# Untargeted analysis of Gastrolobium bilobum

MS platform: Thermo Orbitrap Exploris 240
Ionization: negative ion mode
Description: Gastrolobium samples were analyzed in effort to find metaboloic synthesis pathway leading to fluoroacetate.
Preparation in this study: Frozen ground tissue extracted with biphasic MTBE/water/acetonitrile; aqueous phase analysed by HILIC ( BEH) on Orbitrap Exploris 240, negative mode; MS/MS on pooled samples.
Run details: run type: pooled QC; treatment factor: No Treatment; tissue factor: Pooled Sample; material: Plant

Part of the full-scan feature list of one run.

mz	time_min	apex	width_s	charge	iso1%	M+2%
183.9343	0.96	2.1e5	3	-	-	-
84.0091	0.96	2.1e5	3	-	-	-
317.0995	0.96	6.0e4	2	-	-	-
568.2611	0.97	1.1e5	3	-	-	-
199.0645	0.97	6.1e4	8	-	-	-
209.0666	0.97	6.1e4	5	-	-	-
129.9363	0.97	6.1e4	1	-	-	-
449.2032	0.97	5.9e4	4	-	-	-
551.2711	0.97	1.2e5	3	1	51	-
317.1239	0.97	6.6e4	5	-	-	-
248.0401	0.97	5.6e4	3	-	-	-
434.0940	0.98	9.7e4	6	-	-	-
248.9710	0.98	8.9e4	5	-	-	-
224.0646	0.98	6.4e4	4	-	-	-
185.0220	0.98	5.1e4	2	-	-	-
136.8916	0.98	3.6e5	5	-	-	-
452.2139	0.98	2.0e5	4	-	-	-
68.9958	0.98	8.6e4	8	-	-	-
137.8918	0.98	7.8e4	3	-	-	-
361.1377	0.98	7.0e4	2	-	-	-
222.9626	0.98	6.6e4	4	-	-	-
244.0941	0.98	4.8e4	1	-	-	-
313.0177	0.99	2.4e5	4	-	-	-
206.9887	0.99	1.1e5	4	-	-	-
302.0661	0.99	7.5e4	2	-	-	-
136.0517	0.99	6.4e4	5	-	-	-
150.0489	0.99	6.3e4	4	-	-	-
331.1034	0.99	4.8e4	4	-	-	-
74.0239	0.99	4.7e4	2	-	-	-
307.0830	0.99	2.5e5	5	-	-	-
248.9218	0.99	1.5e5	5	-	-	-
135.8948	0.99	1.2e5	5	-	-	-
425.1946	0.99	9.6e4	3	-	-	-
203.0003	0.99	6.7e4	4	-	-	-
239.9529	0.99	5.7e4	4	-	-	-
458.1514	0.99	4.8e4	2	-	-	-
433.2079	1.00	1.6e5	6	-	-	-
271.1063	1.00	1.2e5	6	-	-	-
161.9136	1.00	9.4e4	6	-	-	-
229.9008	1.00	9.1e4	4	-	-	-
